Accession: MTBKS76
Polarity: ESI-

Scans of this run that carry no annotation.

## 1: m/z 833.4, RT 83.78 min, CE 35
599.3,1.00;
600.3,0.33;
590.0,0.13;
591.9,0.05

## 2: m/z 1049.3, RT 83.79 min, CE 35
710.0,1.00;
668.1,0.72;
524.9,0.23;
728.0,0.19;
507.0,0.16;
669.1,0.11;
465.1,0.08;
625.8,0.06;
711.0,0.06;
608.1,0.05;
727.4,0.04;
422.7,0.03

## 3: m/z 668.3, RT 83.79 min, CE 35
447.0,1.00;
262.0,0.95;
405.2,0.29;
465.1,0.29;
448.0,0.24;
626.1,0.20;
608.9,0.15;
202.0,0.14;
244.1,0.10;
610.7,0.08;
304.1,0.07;
627.1,0.07;
263.1,0.07;
608.2,0.06;
466.1,0.06;
219.9,0.05;
406.1,0.05;
609.8,0.04

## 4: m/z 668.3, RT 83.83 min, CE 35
447.0,1.00;
262.1,0.60;
465.1,0.42;
626.1,0.34;
405.0,0.22;
448.2,0.21;
610.8,0.18;
202.1,0.17;
608.5,0.13;
303.9,0.11;
244.1,0.08;
627.3,0.06;
609.2,0.06;
406.1,0.06;
263.2,0.05;
466.1,0.05;
611.7,0.03

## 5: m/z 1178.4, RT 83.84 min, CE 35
668.1,1.00;
710.0,0.82;
669.2,0.23;
506.9,0.22;
524.7,0.20;
465.1,0.15;
608.1,0.13;
711.1,0.13;
727.8,0.05;
507.8,0.04;
422.8,0.04;
447.2,0.04;
625.9,0.03

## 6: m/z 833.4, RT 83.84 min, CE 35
599.4,1.00;
600.4,0.23;
590.0,0.10;
592.0,0.03

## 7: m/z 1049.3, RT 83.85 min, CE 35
710.0,1.00;
668.1,0.83;
524.9,0.22;
727.8,0.21;
506.9,0.18;
465.1,0.08;
625.8,0.08;
669.1,0.07;
711.0,0.06;
608.2,0.04;
422.7,0.04

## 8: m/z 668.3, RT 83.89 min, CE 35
447.0,1.00;
262.0,0.85;
608.6,0.50;
626.2,0.37;
465.1,0.34;
405.0,0.32;
202.1,0.18;
448.2,0.18;
304.0,0.11;
304.9,0.11;
322.0,0.09;
610.7,0.08;
367.8,0.07;
357.0,0.06;
263.1,0.06;
621.9,0.06;
243.8,0.04;
276.2,0.04

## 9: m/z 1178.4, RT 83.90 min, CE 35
668.2,1.00;
710.2,1.00;
711.1,0.41;
507.0,0.27;
608.2,0.18;
669.1,0.16;
989.2,0.14;
422.9,0.13;
447.6,0.12;
525.1,0.08;
448.6,0.08;
727.9,0.07;
709.6,0.06;
1133.9,0.05;
1142.8,0.05;
465.3,0.05;
609.2,0.05;
524.4,0.04

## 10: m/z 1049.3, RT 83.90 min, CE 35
710.0,1.00;
668.1,0.78;
727.8,0.22;
524.8,0.21;
711.1,0.10;
669.2,0.10;
465.1,0.10;
506.9,0.10;
625.8,0.08

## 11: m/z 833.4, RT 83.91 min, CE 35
599.2,1.00;
600.3,0.26;
589.9,0.12;
591.9,0.05

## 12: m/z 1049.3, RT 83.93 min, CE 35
710.0,1.00;
668.1,0.51;
524.9,0.12;
727.8,0.12;
507.0,0.11;
465.1,0.07;
669.1,0.07;
625.8,0.04;
711.0,0.04
